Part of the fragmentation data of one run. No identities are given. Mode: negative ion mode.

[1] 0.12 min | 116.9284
> 116.9279;1000

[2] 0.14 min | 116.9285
> 100.9242;1000

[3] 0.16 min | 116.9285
> 116.9285;1000

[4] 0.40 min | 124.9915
> 124.9917;1000
> 106.9808;281

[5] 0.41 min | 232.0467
> 127.0238;1000

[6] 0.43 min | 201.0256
> 158.0366;301
> 157.0368;1000
> 113.0458;216

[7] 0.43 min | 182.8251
> 182.8252;1000
> 124.9907;177
> 100.9242;52

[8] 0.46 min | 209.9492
> 209.9494;1000
> 164.9665;136
> 164.9608;147
> 163.9560;777
> 149.9877;194
> 146.9828;87
> 124.9916;104
> 124.0092;92

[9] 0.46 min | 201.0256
> 157.0353;1000
> 114.0478;918

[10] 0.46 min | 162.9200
> 162.9630;1000

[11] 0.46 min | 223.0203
> 141.0162;1000

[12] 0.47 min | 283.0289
> 265.9282;125
> 202.0283;308
> 201.0258;671
> 182.8253;781
> 180.8265;1000
> 174.8375;103
> 160.9605;82
> 157.0362;245
> 126.9032;176

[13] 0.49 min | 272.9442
> 170.8446;854
> 170.0338;560
> 155.0450;720
> 136.8775;1000
> 124.9902;573

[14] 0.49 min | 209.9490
> 209.9471;308
> 163.9572;465
> 149.9869;582
> 126.9054;297
> 124.9918;1000
> 124.0089;273
> 108.9964;326
> 106.9808;610
> 102.0199;355

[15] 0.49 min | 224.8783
> 124.9933;630
> 124.0069;1000
> 122.0249;178
> 100.9781;256

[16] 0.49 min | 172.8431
> 172.8434;789
> 170.9456;26
> 170.8444;193
> 156.7871;34
> 142.9502;30
> 134.9845;49
> 134.9764;51
> 131.8896;41
> 130.8895;181
> 129.8968;22
> 128.8933;1000
> 126.8953;702
> 105.9508;39

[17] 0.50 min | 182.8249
> 182.8246;1000
> 180.8274;277
> 149.9883;37
> 144.9705;31
> 142.5563;25
> 136.8733;16
> 126.9075;16
> 124.9921;24
> 123.0348;20
> 101.6076;23
> 100.9813;61

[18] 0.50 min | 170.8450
> 170.8444;380
> 155.9512;39
> 128.8931;1000
> 127.8985;37
> 126.8952;934

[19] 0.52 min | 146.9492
> 146.9496;1000

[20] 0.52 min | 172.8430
> 172.8432;699
> 170.9461;60
> 170.8860;120
> 170.8450;528
> 135.9760;51
> 130.8949;125
> 130.0463;65
> 128.9328;51
> 128.8930;920
> 127.9412;46
> 127.9011;55
> 126.9041;130
> 126.8953;1000
> 112.1917;39
> 110.9415;36

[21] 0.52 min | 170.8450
> 170.8444;387
> 155.0457;40
> 140.9525;38
> 134.0477;44
> 129.9900;25
> 128.8929;1000
> 126.8958;628
> 103.9040;40

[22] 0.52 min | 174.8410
> 174.8431;1000
> 130.8899;868
> 126.9062;251

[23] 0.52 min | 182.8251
> 182.8250;1000
> 124.9917;131
> 124.0065;128

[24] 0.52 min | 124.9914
> 124.9918;1000
> 106.9808;478

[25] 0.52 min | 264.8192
> 220.8295;544
> 126.9051;1000

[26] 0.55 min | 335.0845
> 275.0675;106
> 253.0891;112
> 198.7988;77
> 172.8435;118
> 143.0332;86
> 141.0037;208
> 126.9051;1000
> 101.0225;88

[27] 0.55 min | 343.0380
> 202.0279;160
> 202.0188;46
> 201.0258;1000
> 200.8869;49
> 198.8819;56
> 182.8241;109
> 180.8270;110
> 157.0351;140
> 138.0241;75
> 126.9057;152

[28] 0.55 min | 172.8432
> 172.8428;629
> 170.9433;184
> 170.8467;184
> 170.8381;100
> 159.9854;90
> 156.9557;103
> 156.0601;142
> 155.0428;94
> 128.8929;1000
> 126.9054;110
> 126.8958;361
> 110.9390;90

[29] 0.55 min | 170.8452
> 170.8461;337
> 168.9472;305
> 128.8928;1000
> 126.8952;489
> 113.9246;83
> 111.9289;95
> 110.9393;77

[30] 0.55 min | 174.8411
> 174.8402;1000
> 172.9638;458
> 130.8919;490

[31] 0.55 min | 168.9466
> 168.9491;1000

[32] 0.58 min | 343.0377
> 240.8366;48
> 217.7681;54
> 215.7720;110
> 203.0290;53
> 202.0294;141
> 201.0252;1000
> 182.8273;106
> 157.0346;119
> 132.9641;43
> 126.9058;162

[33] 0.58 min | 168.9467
> 168.9488;1000

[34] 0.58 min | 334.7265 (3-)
> 334.7263;318
> 332.7285;204
> 275.0641;189
> 253.0942;155
> 192.9621;54
> 182.8237;76
> 180.8022;41
> 173.0304;47
> 165.8930;48
> 154.9270;47
> 143.0034;32
> 141.0029;32
> 126.9051;1000
> 120.9706;49

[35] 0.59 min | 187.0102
> 141.0046;1000
> 124.9887;1000

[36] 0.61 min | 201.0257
> 158.0372;211
> 157.0354;1000
> 154.0884;107
> 114.0488;151
> 113.0452;96

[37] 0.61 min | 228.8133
> 228.8134;138
> 126.9050;1000

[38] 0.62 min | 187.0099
> 159.0140;1000
> 144.0230;333
> 143.0188;903
> 141.0027;649
> 103.9927;333

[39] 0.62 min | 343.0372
> 242.8343;67
> 215.7747;60
> 202.0278;240
> 201.0246;1000
> 157.0340;123
> 126.9056;487

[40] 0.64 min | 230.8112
> 230.8114;450
> 126.9046;1000

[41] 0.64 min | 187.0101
> 143.0198;331
> 141.0022;1000
> 126.9063;331

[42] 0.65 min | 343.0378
> 202.0254;259
> 201.0270;770
> 180.8251;72
> 157.0362;159
> 126.9053;1000

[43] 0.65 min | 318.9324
> 126.9052;1000

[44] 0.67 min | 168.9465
> 168.9460;1000

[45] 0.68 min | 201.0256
> 159.0175;120
> 158.0371;210
> 157.0360;1000
> 114.0472;114
> 113.0465;168

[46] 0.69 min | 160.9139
> 132.9816;1000

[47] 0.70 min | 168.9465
> 168.9445;1000
> 110.9406;396

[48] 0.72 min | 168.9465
> 168.9460;1000

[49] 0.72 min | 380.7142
> 380.7135;116
> 126.9049;1000

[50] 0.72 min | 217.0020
> 174.9936;955
> 174.8393;288
> 173.0123;198
> 172.8427;1000
> 170.9440;213
> 156.9829;369
> 131.0050;135
> 112.9926;144

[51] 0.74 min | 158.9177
> 142.0052;1000

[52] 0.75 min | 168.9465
> 168.9459;1000

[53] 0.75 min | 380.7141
> 380.7143;101
> 126.9048;1000

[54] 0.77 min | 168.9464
> 168.9460;1000
> 140.9514;321

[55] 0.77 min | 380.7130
> 380.7147;162
> 126.9050;1000

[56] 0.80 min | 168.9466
> 168.9457;1000

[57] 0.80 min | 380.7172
> 380.7138;111
> 126.9050;1000

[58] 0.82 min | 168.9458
> 168.9458;1000
> 109.9325;240

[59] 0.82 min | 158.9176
> 159.0353;1000

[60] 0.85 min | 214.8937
> 214.8969;711
> 170.8454;1000

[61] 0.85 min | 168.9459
> 168.9465;1000
> 109.9326;915

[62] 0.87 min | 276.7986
> 276.7996;502
> 126.9048;1000

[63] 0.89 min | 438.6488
> 438.6497;358
> 313.7409;220
> 311.7455;1000
> 126.9050;272

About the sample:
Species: Asparagopsis taxiformis
Instrument: Bruker timsTOF
Extract: crude extract
Material: gametophyte thalli
Time: Winter
Sampling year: 2021
This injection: month: 12; chromatography: Reversed phase; Phenomenex Kinetex C18 (50 x 2.1mm,1.7um)
Title: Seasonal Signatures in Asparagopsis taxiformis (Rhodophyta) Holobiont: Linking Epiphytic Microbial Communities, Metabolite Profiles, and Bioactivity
